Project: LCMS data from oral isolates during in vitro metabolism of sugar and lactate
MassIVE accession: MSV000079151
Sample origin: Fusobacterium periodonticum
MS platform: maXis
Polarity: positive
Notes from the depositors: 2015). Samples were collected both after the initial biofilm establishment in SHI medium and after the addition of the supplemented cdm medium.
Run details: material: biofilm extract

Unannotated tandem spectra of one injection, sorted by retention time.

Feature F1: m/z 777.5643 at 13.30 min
777.5660=100.0%; 184.0718=22.1%; 244.1667=7.9%; 775.5387=7.4%; 774.5870=6.4%; 773.6019=6.2%; 207.1730=5.7%; 144.0643=5.5%; 150.1322=5.5%; 161.0157=5.5%; 283.9930=5.4%; 365.1336=5.4%; 712.4991=5.1%; 478.2253=5.0%

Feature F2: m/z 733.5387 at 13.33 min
733.5430=100.0%; 184.0726=19.8%; 589.5485=11.9%; 591.5319=7.2%; 200.9563=6.7%; 591.5731=6.3%; 731.6142=6.2%; 270.9785=6.0%; 393.3008=6.0%; 124.9997=5.8%; 308.2895=5.4%; 669.5322=5.3%; 730.5657=5.3%; 419.9692=5.2%

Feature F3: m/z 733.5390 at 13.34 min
733.5446=100.0%; 184.0737=17.3%; 308.2984=8.9%; 589.5742=8.6%; 226.9543=7.3%; 650.4524=6.6%; 206.8871=6.0%; 413.2227=5.7%; 522.5887=5.7%; 703.4931=5.7%; 158.9641=5.6%; 590.5449=5.5%; 731.5883=5.5%; 226.9816=5.4%

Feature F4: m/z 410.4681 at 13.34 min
410.4696=100.0%; 377.3705=15.0%; 141.0941=12.9%; 257.0011=11.9%; 91.0533=11.5%; 186.2270=11.5%; 343.2629=11.2%; 163.9615=11.0%; 214.9684=11.0%; 264.2706=10.8%; 375.3049=10.8%; 302.2896=10.6%; 301.1419=10.2%; 265.2727=9.6%

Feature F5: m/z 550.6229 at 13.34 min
550.6304=100.0%; 286.9561=13.1%; 298.3509=13.1%; 548.8461=12.9%; 163.1445=10.6%; 548.3450=10.1%; 260.9501=9.9%; 273.1816=9.9%; 135.0033=9.8%; 136.0851=9.6%; 226.9457=9.4%; 236.1608=9.1%; 199.0982=8.9%; 243.9278=8.9%

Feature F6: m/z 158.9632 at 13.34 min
146.0839=100.0%; 147.9701=47.8%; 145.0828=42.7%; 121.0815=34.2%; 144.0789=34.2%

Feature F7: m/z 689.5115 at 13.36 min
689.5159=100.0%; 550.4841=18.4%; 158.9658=13.0%; 549.4889=13.0%; 621.4646=9.6%; 211.0181=8.7%; 397.0317=8.7%; 326.2229=8.6%; 687.4324=8.5%; 389.2030=8.2%; 270.9885=8.1%; 687.5880=8.0%; 370.1981=7.6%; 556.8822=7.5%

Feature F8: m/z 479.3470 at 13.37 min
479.3491=100.0%; 477.3336=49.5%; 218.9138=14.2%; 214.2131=14.0%; 285.9218=14.0%; 460.3220=13.5%; 326.8991=13.3%; 216.9219=12.8%; 150.1373=12.3%; 243.8997=12.1%; 423.3247=12.1%; 243.9401=11.6%; 476.3300=11.1%; 281.0396=10.7%

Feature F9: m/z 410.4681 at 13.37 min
410.4706=100.0%; 184.0728=10.8%; 124.9976=10.7%; 238.2572=9.7%; 111.1164=8.6%; 153.1272=8.6%; 344.2626=8.6%; 185.0825=8.1%; 242.2799=7.4%; 369.3657=7.1%; 119.9562=6.9%; 98.9823=6.7%; 158.9644=6.7%; 214.2525=6.7%

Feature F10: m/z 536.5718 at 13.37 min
536.5767=100.0%; 284.2948=28.5%; 270.9786=13.6%; 107.9649=13.0%; 226.9515=13.0%; 495.3272=12.3%; 336.9205=11.2%; 493.3237=10.2%; 264.2696=8.6%; 494.9783=8.5%; 533.3688=8.1%; 270.3205=7.7%; 284.3315=7.7%; 328.8992=7.7%

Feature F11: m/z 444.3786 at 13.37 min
444.3802=100.0%; 171.0287=9.7%; 412.1995=8.8%; 374.8961=8.3%; 262.9082=7.8%; 226.9495=7.7%; 243.9417=7.4%; 323.2248=7.4%; 377.1498=7.4%; 376.9837=7.1%; 409.1907=6.7%; 173.0780=6.4%; 216.9248=6.3%; 403.2821=6.0%

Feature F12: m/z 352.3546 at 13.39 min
352.3570=100.0%; 184.0722=31.7%; 264.2708=21.5%; 197.9733=14.9%; 281.1427=14.6%; 100.0722=14.1%; 210.0879=14.1%; 343.7823=14.1%; 314.1855=13.4%; 151.1020=13.2%; 223.1268=12.4%; 216.9099=11.7%; 266.2715=11.7%; 284.9396=11.5%

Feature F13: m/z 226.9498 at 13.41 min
116.9798=100.0%; 90.9752=86.7%; 167.1779=83.3%; 170.0799=83.3%; 100.9522=81.7%; 184.9821=81.7%; 127.1652=75.0%; 158.9617=75.0%; 225.1410=71.7%; 132.9663=65.0%; 128.1433=63.4%; 142.9962=61.7%

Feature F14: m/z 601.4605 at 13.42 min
601.4658=100.0%; 134.9992=11.5%; 226.9497=10.2%; 113.1331=7.8%; 599.4821=7.7%; 397.9440=7.2%; 157.1877=6.8%; 317.1704=6.6%; 438.9566=6.4%; 396.8688=6.3%; 323.2102=6.2%; 252.0571=6.1%; 599.6844=5.9%; 336.9276=5.8%

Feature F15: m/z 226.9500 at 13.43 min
116.9684=100.0%; 158.9751=100.0%; 142.1525=81.7%; 225.1365=80.3%; 225.2037=78.8%; 184.0872=77.4%; 128.1433=76.1%; 138.0865=69.0%; 184.2085=67.6%; 224.2162=66.2%; 114.9545=64.7%; 185.2096=62.0%; 185.1121=60.5%; 182.0810=57.7%

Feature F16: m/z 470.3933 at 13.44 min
470.3957=100.0%; 468.4767=37.6%; 468.5229=19.4%; 467.5384=17.6%; 200.9483=13.6%; 268.9369=12.1%; 283.2610=10.8%; 312.2945=10.8%; 184.8901=9.4%; 327.2443=9.3%; 413.3879=8.9%; 212.2380=8.8%; 429.2756=8.6%; 452.3224=8.6%

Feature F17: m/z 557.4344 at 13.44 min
557.4389=100.0%; 158.9637=12.4%; 354.8893=7.0%; 200.9556=6.4%; 319.2579=6.4%; 553.3040=6.4%; 117.0681=5.7%; 430.4337=5.7%; 336.9165=5.6%; 150.1299=5.5%; 287.1646=5.4%; 135.0027=5.2%; 422.9190=5.2%; 555.4783=5.2%

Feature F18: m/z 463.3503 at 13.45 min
463.3538=100.0%; 461.3435=56.3%; 460.3761=23.4%; 264.2619=12.2%; 266.1027=10.1%; 295.1791=9.7%; 242.2828=9.6%; 163.1468=8.9%; 444.8094=8.6%; 270.9742=8.5%; 200.9557=8.3%; 170.0358=7.9%; 173.0752=7.9%; 451.8272=7.6%

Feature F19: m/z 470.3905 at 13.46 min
470.3901=100.0%; 467.5421=50.1%; 213.2499=31.9%; 468.4806=31.4%; 468.5397=29.5%; 265.9592=24.5%; 451.8087=18.2%; 427.2768=17.7%; 129.9978=16.4%; 135.0028=15.8%; 218.9136=14.3%; 226.9423=14.3%; 425.3701=14.0%; 184.0765=13.7%

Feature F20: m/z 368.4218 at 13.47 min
368.4246=100.0%; 129.9883=13.6%; 366.2833=11.9%; 349.2803=11.3%; 282.8875=10.5%; 185.1311=9.7%; 264.2684=9.3%; 243.9399=8.6%; 301.1414=8.6%; 366.1415=8.0%; 184.8847=7.2%; 301.2209=6.8%; 107.9669=5.1%

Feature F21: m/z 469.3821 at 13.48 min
469.3857=100.0%; 466.5294=28.7%; 467.5399=21.4%; 212.2400=9.1%; 466.4486=5.9%; 243.2879=4.4%; 329.0546=4.2%; 467.4615=4.0%; 187.0753=3.9%; 252.8828=3.9%; 429.2690=3.9%; 422.4491=3.7%; 426.3441=3.7%; 410.3472=3.7%

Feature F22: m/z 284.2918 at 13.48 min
284.2933=100.0%; 282.2221=7.5%; 97.1024=7.0%; 145.0984=7.0%; 266.2882=7.0%; 239.1491=6.4%; 224.1361=6.0%; 216.9249=4.8%

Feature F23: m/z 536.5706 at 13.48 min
536.5729=100.0%; 284.2968=21.6%; 144.1434=8.0%; 284.3322=7.7%; 256.2727=7.3%; 435.3246=7.2%; 305.1512=7.0%; 219.0936=6.4%; 336.9215=6.3%; 472.8928=6.2%; 493.3553=6.1%; 121.1012=6.0%; 265.2791=5.8%; 369.3449=5.8%

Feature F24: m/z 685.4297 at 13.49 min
685.4371=100.0%; 150.1258=28.6%; 270.9788=21.7%; 617.5023=12.0%; 419.2400=11.5%; 315.2704=11.0%; 136.0053=10.8%; 151.1414=10.8%; 184.0740=10.8%; 297.2827=10.1%; 681.4833=9.9%; 158.9617=9.8%; 359.2183=9.8%; 353.1373=9.6%

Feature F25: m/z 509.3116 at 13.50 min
509.3155=100.0%; 256.2962=10.3%; 215.0499=10.1%; 507.4430=9.9%; 268.2922=8.7%; 465.3399=8.2%; 270.9884=8.0%; 134.9982=7.4%; 191.1007=7.3%; 158.9618=6.9%; 506.4002=6.9%; 443.3166=6.8%; 230.2493=6.6%; 239.9590=6.6%

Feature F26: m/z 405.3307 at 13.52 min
405.3361=100.0%; 270.9797=31.2%; 362.3466=25.0%; 135.0023=19.4%; 345.3120=18.7%; 214.1228=12.2%; 362.1245=12.0%; 403.1901=12.0%; 209.1286=10.9%; 200.9501=10.7%; 194.1640=10.3%; 365.1340=9.7%; 147.0804=9.3%; 313.2027=9.3%

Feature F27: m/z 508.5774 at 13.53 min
508.5794=100.0%; 465.3526=7.3%; 464.3680=6.0%; 506.5616=5.9%; 475.2924=5.4%; 226.9563=5.3%; 237.1187=4.8%; 449.4259=4.5%; 284.3239=4.4%; 301.9121=4.4%; 308.3329=4.4%; 311.9922=4.3%; 463.3541=4.3%; 506.4482=4.2%

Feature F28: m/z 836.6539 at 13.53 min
836.6554=100.0%; 226.9536=11.9%; 173.0800=10.9%; 494.5572=8.7%; 652.5985=6.7%; 125.1333=6.6%; 216.9276=6.5%; 136.1081=5.7%; 771.4813=5.6%; 198.9856=5.5%; 484.3294=5.4%; 146.9873=5.2%; 702.8561=5.2%; 270.9653=5.2%

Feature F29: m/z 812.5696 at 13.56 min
150.1279=100.0%; 184.0731=33.8%; 151.1303=13.6%; 264.2686=10.9%; 748.5104=7.7%; 796.6675=6.3%; 635.6173=5.9%; 810.6337=5.5%; 265.2654=4.5%; 134.0983=4.0%; 463.3500=4.0%; 542.9265=3.7%; 812.5778=3.3%; 472.1655=3.0%

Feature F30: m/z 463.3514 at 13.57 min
463.3545=100.0%; 461.3423=12.4%; 242.2822=4.4%; 161.1070=3.0%; 311.9609=3.0%; 461.4032=2.9%; 270.3109=2.9%; 163.1444=2.7%; 120.0893=2.7%; 135.0007=2.6%; 184.9716=2.4%; 452.3086=2.4%; 460.2753=2.3%; 249.2217=2.3%

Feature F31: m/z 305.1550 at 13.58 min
305.1572=100.0%; 303.1444=12.5%; 223.1034=8.3%; 303.2938=7.7%; 106.0667=6.6%; 107.9691=6.2%; 158.9620=4.8%; 200.1442=3.4%

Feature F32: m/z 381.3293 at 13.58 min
381.3343=100.0%; 145.1032=5.3%; 226.9485=5.1%; 158.9695=4.5%; 245.9462=4.4%; 379.3021=3.7%; 379.2478=3.6%; 268.2925=3.6%; 107.9682=3.4%; 341.1790=3.3%; 172.0846=3.0%; 364.1804=2.9%; 378.3647=2.9%; 296.3261=2.7%

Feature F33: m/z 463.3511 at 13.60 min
463.3547=100.0%; 461.3403=7.6%; 242.2797=3.2%; 445.2925=2.7%; 226.9576=2.1%; 243.1760=2.1%; 423.3123=2.1%; 239.9713=2.0%; 270.9743=1.8%; 237.2353=1.8%; 374.7149=1.7%; 127.0351=1.7%; 135.0005=1.7%; 448.4141=1.7%

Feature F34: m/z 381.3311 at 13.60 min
381.3322=100.0%; 226.9452=11.0%; 161.1347=10.3%; 268.2890=8.7%; 175.9568=8.0%; 187.9035=7.9%; 379.3870=7.6%; 158.9618=7.3%; 366.3215=7.2%; 150.1300=6.9%; 243.9415=6.4%; 110.0573=6.2%; 228.2335=6.2%; 187.1187=5.8%

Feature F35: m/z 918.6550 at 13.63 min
850.6724=100.0%; 852.6862=40.5%; 851.6747=20.1%; 576.5829=16.5%; 158.9668=16.3%; 201.1223=14.5%; 259.0916=14.5%; 463.3499=14.3%; 918.6503=14.3%; 558.1600=13.5%; 714.4560=12.3%; 328.9351=11.9%; 461.3522=11.5%; 320.2170=11.3%

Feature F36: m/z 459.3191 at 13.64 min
459.3223=100.0%; 202.1650=33.3%; 418.2702=31.9%; 201.1617=31.0%; 442.8095=30.5%; 103.9557=29.1%; 457.3415=28.2%; 216.9217=25.3%; 158.9604=24.4%; 457.3266=23.0%; 420.9731=22.1%; 457.3036=21.1%; 445.9225=20.7%; 255.9267=20.2%

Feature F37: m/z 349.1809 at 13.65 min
349.1831=100.0%; 129.9862=10.2%; 347.0896=9.6%; 347.3252=9.6%; 307.1462=7.6%; 280.8996=6.6%; 347.2120=6.5%; 347.2973=5.5%

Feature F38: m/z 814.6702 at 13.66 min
150.1275=100.0%; 264.2683=49.0%; 184.0729=46.3%; 151.1301=16.2%; 797.6636=15.4%; 796.6740=15.2%; 634.6075=14.1%; 265.2701=11.6%; 282.2788=11.2%; 616.6116=9.7%; 253.2689=9.4%; 749.5378=7.9%; 252.2715=6.5%; 635.6083=6.4%

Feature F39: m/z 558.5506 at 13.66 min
558.5580=100.0%; 216.9219=27.5%; 556.4052=15.7%; 218.9197=15.5%; 135.1255=14.8%; 555.4313=14.8%; 148.1105=14.3%; 272.9381=14.3%; 421.8871=12.9%; 151.1269=12.7%; 499.3983=12.4%; 556.9810=12.4%; 123.0914=12.0%; 286.9761=11.7%

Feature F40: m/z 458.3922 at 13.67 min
458.3940=100.0%; 456.7292=9.5%; 186.9989=9.4%; 306.8949=9.1%; 121.1011=8.9%; 252.9891=8.6%; 295.1655=8.3%; 411.2705=8.0%; 121.0113=7.7%; 234.9814=7.6%; 135.0051=7.4%; 403.3201=7.3%; 455.3041=7.3%; 456.3114=7.3%

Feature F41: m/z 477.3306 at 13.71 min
477.3268=100.0%; 475.3198=89.7%; 270.9782=63.8%; 437.3377=45.7%; 475.3602=36.2%; 135.0016=31.7%; 190.9245=31.3%; 256.2663=27.6%; 388.8492=25.5%; 216.9245=24.7%; 228.2323=24.7%; 284.2956=23.5%; 435.3279=23.5%; 261.1264=22.6%

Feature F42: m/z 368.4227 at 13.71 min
368.4220=100.0%; 366.3705=62.5%; 243.9405=18.2%; 355.3204=17.7%; 366.1368=17.4%; 280.3036=16.7%; 196.2103=14.9%; 142.1596=13.4%; 265.2559=12.4%; 327.2288=12.4%; 366.3027=12.4%; 257.9682=12.2%; 191.0675=11.9%; 330.1813=9.7%

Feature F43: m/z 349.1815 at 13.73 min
349.1842=100.0%; 347.1339=18.3%; 143.9999=9.8%; 95.0889=9.3%; 174.0112=9.3%; 184.0657=8.9%; 129.9951=8.7%; 197.9762=8.7%; 159.0948=8.3%; 347.1672=8.3%; 216.9247=8.1%; 347.3304=7.5%; 264.2652=7.0%; 243.9430=5.8%

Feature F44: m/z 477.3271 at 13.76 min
477.3329=100.0%; 256.2600=45.9%; 270.9758=38.4%; 437.3421=33.8%; 134.9991=31.7%; 475.3634=24.9%; 203.8524=23.8%; 474.4688=20.3%; 391.3222=19.9%; 475.4534=19.9%; 242.2861=18.9%; 329.1917=18.5%; 411.9774=18.5%; 393.3247=18.2%

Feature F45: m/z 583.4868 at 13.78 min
583.4907=100.0%; 536.5601=22.6%; 264.2709=17.1%; 158.9619=16.6%; 97.1102=13.7%; 355.3547=13.2%; 326.2266=11.0%; 150.1287=10.8%; 430.9051=10.4%; 226.9481=10.3%; 135.1024=10.1%; 247.1335=9.9%; 173.0806=9.8%; 241.1908=9.4%

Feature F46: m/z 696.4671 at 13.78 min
560.5003=100.0%; 561.5010=39.4%; 693.4429=12.3%; 694.4374=11.9%; 158.9594=11.1%; 136.1074=7.5%; 150.1252=7.0%; 675.9647=6.6%; 563.5005=6.4%; 285.9319=6.3%; 560.3066=6.3%; 164.1041=6.2%; 226.9555=6.2%; 371.1024=6.2%

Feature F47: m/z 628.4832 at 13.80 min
560.5003=100.0%; 561.5033=47.0%; 150.1297=13.0%; 562.5089=6.3%; 345.2049=5.3%; 343.1783=4.3%; 281.1497=4.2%; 339.1966=4.1%; 460.3391=4.1%; 604.7300=4.0%; 313.3367=3.7%; 343.2208=3.7%; 353.0586=3.7%; 544.9426=3.7%

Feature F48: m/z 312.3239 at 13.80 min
312.3261=100.0%; 107.9637=10.0%; 131.0867=10.0%; 284.1343=8.8%; 158.9659=8.4%; 130.0179=8.1%; 268.2924=7.4%; 185.8848=7.3%; 243.9401=7.0%; 271.2473=4.9%

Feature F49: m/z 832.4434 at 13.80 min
226.9520=100.0%; 294.9402=56.0%; 560.5026=34.4%; 630.6207=25.8%; 810.6834=24.7%; 158.9622=22.0%; 811.6965=21.3%; 150.1276=20.9%; 561.5038=16.9%; 829.6631=16.2%; 832.4556=16.0%; 265.2545=15.3%; 267.2665=15.3%; 166.1347=14.9%

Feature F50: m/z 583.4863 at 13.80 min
583.4940=100.0%; 158.9594=23.3%; 264.2722=20.4%; 266.9705=12.7%; 107.9711=12.3%; 193.1919=11.6%; 311.9256=11.0%; 552.2798=10.5%; 565.4580=10.5%; 546.8538=10.1%; 252.2690=9.9%; 563.6280=9.9%; 269.2745=9.7%; 494.5401=9.6%

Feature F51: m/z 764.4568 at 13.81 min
226.9518=100.0%; 158.9644=26.8%; 150.1304=22.7%; 146.9791=16.4%; 444.3314=16.0%; 560.5075=15.3%; 153.0509=15.1%; 561.5163=14.9%; 394.8853=14.6%; 557.5118=14.2%; 536.2710=14.0%; 141.1058=13.5%; 260.9467=13.5%; 761.5872=13.5%

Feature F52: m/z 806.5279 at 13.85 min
738.5480=100.0%; 739.5515=67.7%; 273.1877=24.6%; 740.5438=20.1%; 197.9706=17.1%; 614.8878=15.4%; 802.6324=14.4%; 104.9952=12.6%; 724.5934=12.6%; 804.5524=12.6%; 669.5853=12.2%; 584.9647=12.0%; 216.9243=11.8%; 200.9471=11.6%

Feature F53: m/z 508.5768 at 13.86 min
508.5783=100.0%; 465.3702=5.3%; 256.2971=4.0%; 270.3148=3.6%; 466.3714=3.6%; 284.2953=3.3%; 168.1077=3.2%; 492.5495=3.2%; 506.5242=3.1%; 257.3100=2.9%; 355.9620=2.6%; 111.1141=2.6%; 375.9365=2.5%; 324.3307=2.4%

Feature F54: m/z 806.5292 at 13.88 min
738.5458=100.0%; 739.5411=46.0%; 803.7086=14.3%; 741.5393=14.1%; 437.8935=13.4%; 740.5644=13.4%; 441.3026=12.3%; 338.1887=11.9%; 486.7847=11.1%; 260.9558=10.6%; 350.9632=10.6%; 803.9541=10.6%; 242.8343=10.4%; 355.0539=10.4%

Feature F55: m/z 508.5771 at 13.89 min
508.5793=100.0%; 256.2639=5.2%; 466.3758=3.7%; 465.3715=3.4%; 270.3153=3.1%; 505.5183=2.0%; 329.2382=1.9%; 437.3526=1.8%; 506.9378=1.8%; 241.1936=1.7%; 284.3353=1.6%; 163.0349=1.6%; 270.9777=1.6%; 466.0095=1.6%

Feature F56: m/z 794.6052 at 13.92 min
794.6108=100.0%; 592.8376=16.8%; 184.0793=12.5%; 259.2808=12.2%; 158.9719=11.6%; 485.2939=11.2%; 790.5399=11.1%; 336.9169=10.9%; 249.0237=10.2%; 202.9583=10.1%; 239.9622=9.9%; 242.9278=9.6%; 484.3247=9.2%; 109.0990=8.9%

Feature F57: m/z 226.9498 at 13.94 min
158.9637=100.0%; 184.0956=55.5%; 169.0693=43.7%; 126.1350=41.5%; 167.1404=40.0%; 118.9665=38.5%; 193.0813=37.8%; 111.1122=35.6%; 128.1389=35.6%; 225.2039=34.8%; 107.0857=31.8%; 224.1896=26.7%; 224.0019=22.2%; 210.1171=20.7%

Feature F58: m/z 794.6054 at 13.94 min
794.6134=100.0%; 226.9484=19.3%; 484.3123=13.4%; 173.0832=12.4%; 719.4818=11.9%; 211.1482=11.7%; 252.9839=11.5%; 451.3227=11.5%; 726.8246=11.3%; 134.9983=10.6%; 542.4645=10.6%; 632.5828=10.6%; 247.1241=10.4%; 203.0575=10.0%

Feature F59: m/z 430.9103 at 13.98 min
226.9528=100.0%; 228.9530=12.8%; 373.3430=10.9%; 428.3429=10.9%; 290.2080=10.4%; 429.3103=8.9%; 158.9642=8.7%; 374.2486=8.3%; 411.3430=8.1%; 279.2144=7.9%; 361.2802=7.2%; 428.4212=7.2%; 227.9583=7.0%; 185.0363=6.6%

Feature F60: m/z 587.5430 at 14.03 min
587.5455=100.0%; 585.4701=40.8%; 150.1288=23.2%; 312.9917=11.8%; 354.9082=11.8%; 284.2888=11.2%; 530.5257=11.1%; 287.0133=10.9%; 584.5932=10.9%; 584.3351=10.0%; 136.1059=9.8%; 226.9486=9.8%; 521.0247=9.8%; 243.9309=9.6%
